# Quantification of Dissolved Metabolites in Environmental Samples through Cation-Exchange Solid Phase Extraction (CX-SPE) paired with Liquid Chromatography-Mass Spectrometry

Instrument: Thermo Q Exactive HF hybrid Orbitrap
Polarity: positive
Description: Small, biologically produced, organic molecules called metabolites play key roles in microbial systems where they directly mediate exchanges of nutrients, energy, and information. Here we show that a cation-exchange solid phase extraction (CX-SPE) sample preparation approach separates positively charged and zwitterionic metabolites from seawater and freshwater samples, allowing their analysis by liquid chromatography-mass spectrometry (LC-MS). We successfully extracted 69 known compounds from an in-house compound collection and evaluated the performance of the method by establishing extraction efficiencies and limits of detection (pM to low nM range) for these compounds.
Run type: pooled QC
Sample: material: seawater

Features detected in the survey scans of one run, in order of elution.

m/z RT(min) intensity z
302.146 8.52 9.5e4 -
455.182 8.52 6.2e4 -
133.064 8.52 3.2e4 -
222.097 8.52 2.5e4 -
140.959 8.52 2.1e4 -
227.175 8.52 2.1e4 -
220.133 8.52 1.9e4 -
117.103 8.52 1.8e4 -
540.534 8.52 1.8e4 -
128.071 8.52 1.3e4 -
113.035 8.53 8.4e4 -
275.091 8.53 2.2e4 -
579.688 8.53 2.1e4 -
229.072 8.53 2.1e4 -
202.180 8.53 1.3e4 -
244.079 8.55 8.8e4 -
477.163 8.55 8.1e4 -
162.113 8.55 3.8e4 -
475.143 8.55 3.3e4 -
532.721 8.55 2.4e4 -
315.301 8.55 2.0e4 -
316.188 8.55 1.9e4 -
140.071 8.55 1.9e4 -
237.076 8.55 1.9e4 -
317.111 8.55 1.7e4 -
247.166 8.55 1.5e4 -
179.035 8.56 5.5e4 -
137.082 8.56 3.5e4 -
142.098 8.56 2.8e4 -
78.956 8.56 2.3e4 -
195.113 8.56 2.0e4 -
152.118 8.56 1.7e4 -
101.108 8.56 1.7e4 -
154.134 8.56 1.6e4 -
169.097 8.56 1.5e4 -
411.261 8.56 1.5e4 -
113.046 8.56 1.4e4 -
236.081 8.58 4.2e4 -
179.064 8.58 2.1e4 -
168.065 8.58 1.8e4 -
272.152 8.58 1.5e4 -
278.903 8.60 2.1e4 -
335.158 8.60 1.9e4 -
181.033 8.61 2.6e4 -
151.032 8.61 1.9e4 -
161.050 8.61 1.5e4 -
177.113 8.61 1.5e4 -
183.048 8.63 1.7e4 -
250.178 8.63 1.7e4 -
232.062 8.63 1.6e4 -
202.108 8.64 1.7e4 -
251.223 8.66 2.6e4 -
90.055 8.66 2.5e4 -
352.047 8.66 2.4e4 -
156.102 8.66 1.4e4 -
474.144 8.67 4.7e4 -
464.993 8.67 3.9e4 -
317.171 8.67 2.4e4 -
67.030 8.67 1.8e4 -
185.129 8.67 1.8e4 -
149.060 8.67 1.6e4 -
452.322 8.67 1.4e4 -
236.149 8.69 1.0e5 -
297.160 8.69 2.1e4 -
198.186 8.69 1.8e4 -
164.107 8.69 1.7e4 -
281.150 8.69 1.7e4 -
89.060 8.69 1.7e4 -
105.045 8.71 8.9e4 -
165.055 8.71 6.9e4 -
123.044 8.71 5.1e4 -
119.049 8.71 3.3e4 -
126.077 8.71 3.0e4 -
140.959 8.71 2.6e4 -
147.044 8.71 2.6e4 -
141.051 8.71 2.0e4 -
680.994 8.71 1.8e4 -
113.060 8.72 2.2e4 -
132.056 8.72 1.9e4 -
133.062 8.74 2.5e4 -
161.096 8.74 1.7e4 -
469.705 8.74 1.6e4 -
153.060 8.75 3.1e4 -
188.128 8.75 2.5e4 -
146.081 8.77 2.0e4 -
227.138 8.77 2.0e4 -
474.646 8.77 1.6e4 -
159.031 8.77 1.6e4 -
179.118 8.77 1.4e4 -
105.045 8.78 1.0e5 -
561.083 8.78 5.3e4 1
209.154 8.78 2.8e4 -
156.057 8.78 2.7e4 -
229.199 8.78 2.2e4 -
399.347 8.78 1.7e4 -
97.065 8.78 1.7e4 -
139.098 8.78 1.5e4 -
124.042 8.78 1.4e4 -
123.028 8.80 1.0e5 -
333.169 8.80 9.0e4 -
140.034 8.80 3.8e4 -
77.043 8.80 2.1e4 -
456.536 8.80 1.8e4 -
532.103 8.80 1.6e4 -
412.390 8.81 5.1e4 -
368.600 8.81 4.6e4 -
398.578 8.81 3.4e4 -
158.118 8.81 2.4e4 -
336.180 8.81 1.9e4 -
162.102 8.83 1.0e5 -
153.077 8.83 1.0e5 -
157.097 8.83 9.7e4 -
123.055 8.83 9.6e4 -
141.066 8.83 9.5e4 -
195.088 8.83 9.4e4 -
141.113 8.83 8.6e4 -
153.102 8.83 8.4e4 -
273.147 8.83 8.1e4 -
137.071 8.83 8.1e4 -
246.134 8.83 8.0e4 -
155.082 8.83 8.0e4 -
169.097 8.83 7.3e4 -
233.114 8.83 7.3e4 -
204.087 8.83 6.6e4 -
243.135 8.83 6.5e4 -
121.076 8.83 6.4e4 -
244.119 8.83 6.2e4 -
76.076 8.83 6.1e4 -
127.050 8.83 6.0e4 -
120.056 8.83 5.7e4 -
217.108 8.83 5.6e4 -
215.103 8.83 5.2e4 -
137.107 8.83 5.1e4 -
226.108 8.83 4.4e4 -
222.098 8.83 4.3e4 -
194.129 8.83 4.2e4 -
180.102 8.83 4.1e4 -
299.160 8.83 4.1e4 -
245.150 8.83 3.5e4 -
239.149 8.83 3.3e4 -
279.159 8.83 3.1e4 -
135.055 8.83 3.0e4 -
409.950 8.85 4.9e4 -
407.953 8.85 4.6e4 -
380.173 8.85 2.5e4 -
289.176 8.85 2.1e4 -
251.985 8.85 2.0e4 -
401.248 8.85 1.9e4 -
312.041 8.85 1.9e4 -
397.580 8.86 3.8e4 -
619.041 8.86 2.0e4 -
212.324 8.86 1.8e4 -
74.024 8.86 1.7e4 -
715.064 8.88 3.6e4 -
123.081 8.88 3.1e4 -
212.257 8.88 3.1e4 -
427.557 8.88 3.1e4 -
354.051 8.88 3.0e4 -
313.143 8.88 2.8e4 -
465.912 8.88 1.9e4 -
182.033 8.88 1.5e4 -
149.027 8.89 6.9e4 -
308.010 8.89 2.7e4 -
82.945 8.91 1.0e5 -
188.035 8.91 6.5e4 -
351.991 8.91 6.1e4 -
315.158 8.91 5.8e4 -
713.068 8.91 5.3e4 -
191.054 8.91 4.4e4 -
152.046 8.91 4.0e4 -
711.071 8.91 3.9e4 -
109.102 8.91 3.0e4 -
198.186 8.91 1.9e4 -
208.170 8.91 1.7e4 -
349.994 8.92 1.1e5 -
105.045 8.92 9.6e4 -
168.069 8.92 7.7e4 -
130.086 8.92 6.8e4 -
98.985 8.92 2.8e4 -
293.039 8.92 2.5e4 -
154.086 8.92 2.2e4 -
426.559 8.92 2.1e4 -
211.866 8.92 1.8e4 -
186.076 8.92 1.7e4 -
168.113 8.94 1.1e5 -
123.067 8.94 9.5e4 -
175.098 8.94 8.7e4 -
108.056 8.94 5.4e4 -
204.124 8.94 5.3e4 -
206.103 8.94 4.4e4 -
178.098 8.94 3.3e4 -
135.067 8.94 2.7e4 -
115.123 8.94 1.8e4 -
256.264 8.94 1.6e4 -
138.103 8.96 1.0e5 -
139.098 8.96 9.8e4 -
145.097 8.96 7.7e4 -
142.098 8.96 7.4e4 -
131.082 8.96 6.8e4 -
167.093 8.96 6.6e4 -
141.074 8.96 6.4e4 -
114.066 8.96 5.9e4 -
178.108 8.96 5.7e4 -
170.092 8.96 5.1e4 -
126.077 8.96 3.7e4 -
165.077 8.96 3.7e4 -
158.092 8.96 3.2e4 -
133.063 8.96 3.0e4 -
164.118 8.96 2.7e4 -
174.087 8.96 2.1e4 -
148.112 8.96 2.0e4 -
448.193 8.96 1.8e4 -
172.097 8.96 1.5e4 -
117.066 8.97 8.5e4 -
100.087 8.97 8.2e4 -
117.103 8.97 6.1e4 -
212.901 8.97 3.2e4 -
211.293 8.97 3.2e4 -
80.050 8.99 1.0e5 -
112.062 8.99 1.0e5 -
96.056 8.99 7.7e4 -
120.056 8.99 4.3e4 -
115.050 8.99 3.4e4 -
120.081 8.99 2.3e4 -
395.125 8.99 2.2e4 -
166.086 8.99 1.9e4 -
98.097 8.99 1.8e4 -
181.170 8.99 1.6e4 -
126.091 9.00 7.6e4 -
464.993 9.00 3.4e4 -
170.027 9.00 2.5e4 -
144.081 9.00 2.4e4 -
97.051 9.00 2.3e4 -
304.176 9.00 2.1e4 -
466.991 9.02 2.5e4 -
134.081 9.03 3.2e4 -
227.175 9.05 2.2e4 -
457.112 9.05 2.2e4 -
317.171 9.05 2.1e4 -
108.081 9.05 2.0e4 -
217.089 9.05 1.8e4 -
181.097 9.05 1.7e4 -
290.072 9.05 1.7e4 -
429.198 9.05 1.6e4 -
168.065 9.05 1.4e4 -
198.124 9.06 9.1e4 -
244.079 9.06 4.0e4 -
458.025 9.06 3.7e4 -
247.176 9.06 2.7e4 -
398.125 9.06 2.4e4 -
150.112 9.06 2.0e4 -
353.207 9.06 1.9e4 -
474.646 9.08 2.2e4 -
128.057 9.08 1.9e4 -
184.108 9.08 1.6e4 -
128.071 9.10 1.9e4 -
142.097 9.10 1.9e4 -
220.133 9.10 1.8e4 -
146.081 9.11 4.2e4 -
505.221 9.11 2.5e4 -
170.093 9.11 1.9e4 -
89.060 9.11 1.8e4 -
126.086 9.11 1.5e4 -
579.688 9.14 2.1e4 -
680.994 9.14 1.7e4 -
227.131 9.16 1.8e4 -
140.143 9.16 1.4e4 -
114.055 9.16 1.3e4 -
251.055 9.17 5.6e4 -
115.964 9.17 1.5e4 -
540.231 9.17 1.4e4 -
161.092 9.19 2.0e4 -
170.096 9.19 1.3e4 -
120.081 9.21 1.7e4 -
185.129 9.21 1.6e4 -
198.185 9.21 1.6e4 -
140.986 9.21 1.6e4 -
225.131 9.22 1.0e5 -
353.936 9.22 7.0e4 -
121.029 9.22 2.4e4 -
424.103 9.22 2.1e4 -
68.462 9.22 1.5e4 -
475.143 9.24 3.0e4 -
316.188 9.24 2.9e4 -
186.222 9.24 2.2e4 -
229.072 9.24 1.9e4 -
315.301 9.24 1.8e4 -
164.107 9.24 1.5e4 -
150.091 9.24 1.5e4 -
108.081 9.24 1.4e4 -
169.002 9.25 2.0e4 -
202.180 9.25 1.8e4 -
150.113 9.25 1.8e4 -
563.080 9.25 1.4e4 -
121.102 9.27 5.0e4 -
133.063 9.27 3.1e4 -
88.022 9.27 1.9e4 -
227.133 9.27 1.8e4 -
166.065 9.27 1.8e4 -
212.324 9.27 1.3e4 -
77.110 9.29 8.7e4 -
209.154 9.29 2.0e4 -
232.061 9.29 1.9e4 -
109.102 9.29 1.9e4 -
67.030 9.29 1.6e4 -
204.123 9.30 1.8e4 -
159.031 9.32 1.9e4 -
266.173 9.32 1.7e4 -
122.060 9.32 1.7e4 -
239.149 9.32 1.5e4 -
115.964 9.32 1.4e4 -
318.300 9.33 1.7e4 -
355.934 9.35 3.3e4 -
216.066 9.35 2.8e4 -
194.997 9.35 2.4e4 -
227.139 9.35 2.2e4 -
158.096 9.35 1.9e4 -
411.260 9.35 1.8e4 -
154.086 9.35 1.5e4 -
413.988 9.37 9.0e4 -
135.044 9.37 2.8e4 -
237.076 9.37 2.4e4 -
128.071 9.37 2.1e4 -
335.158 9.37 2.0e4 -
166.086 9.37 1.7e4 -
397.398 9.37 1.6e4 -
134.097 9.37 1.6e4 -
68.050 9.37 1.4e4 -
236.081 9.38 4.3e4 -
322.055 9.38 2.8e4 -
275.091 9.38 2.6e4 -
399.347 9.38 2.2e4 -
77.039 9.38 2.2e4 -
217.107 9.38 2.0e4 -
340.619 9.38 2.0e4 -
219.047 9.38 1.8e4 -
227.130 9.38 1.8e4 -
304.175 9.38 1.8e4 -
421.173 9.38 1.7e4 -
250.178 9.38 1.5e4 -
342.152 9.38 1.4e4 -
252.049 9.40 5.9e4 -
475.143 9.40 2.4e4 -
227.175 9.40 1.8e4 -
596.217 9.41 6.6e4 -
407.050 9.41 2.2e4 -
243.084 9.41 2.2e4 -
220.133 9.41 1.9e4 -
407.111 9.41 1.8e4 -
232.061 9.41 1.5e4 -
281.150 9.41 1.5e4 -
421.048 9.41 1.3e4 -
517.169 9.43 2.0e4 -
146.081 9.43 1.7e4 -
140.107 9.43 1.5e4 -
380.174 9.43 1.4e4 -
386.132 9.44 3.5e4 -
445.667 9.44 3.4e4 -
145.986 9.44 2.7e4 -
285.102 9.44 2.2e4 -
214.984 9.44 2.0e4 -
312.041 9.44 1.8e4 -
202.180 9.44 1.8e4 -
252.025 9.44 1.7e4 -
427.155 9.44 1.6e4 -
105.045 9.46 8.7e4 -
678.996 9.46 3.8e4 -
397.974 9.46 2.4e4 -
161.050 9.46 2.2e4 -
154.050 9.46 1.8e4 -
97.065 9.46 1.5e4 -
315.301 9.46 1.5e4 -
289.176 9.48 1.6e4 -
185.129 9.48 1.4e4 -
117.103 9.49 2.1e4 -
532.721 9.51 2.3e4 -
550.709 9.51 2.3e4 -
166.065 9.51 1.5e4 -
212.258 9.51 1.5e4 -
226.211 9.51 1.4e4 -
397.398 9.51 1.3e4 -
113.060 9.52 1.8e4 -
161.096 9.52 1.7e4 -
61.042 9.52 1.6e4 -
175.108 9.55 2.2e4 -
229.072 9.55 2.0e4 -
146.092 9.57 1.1e5 -
175.098 9.57 1.0e5 -
178.109 9.57 9.6e4 -
164.093 9.57 9.6e4 -
144.077 9.57 8.5e4 -
141.113 9.57 8.2e4 -
143.118 9.57 7.6e4 -
141.074 9.57 7.4e4 -
89.035 9.57 7.3e4 -
180.113 9.57 7.2e4 -
108.056 9.57 7.1e4 -
123.055 9.57 6.9e4 -
195.088 9.57 6.7e4 -
207.124 9.57 6.7e4 -
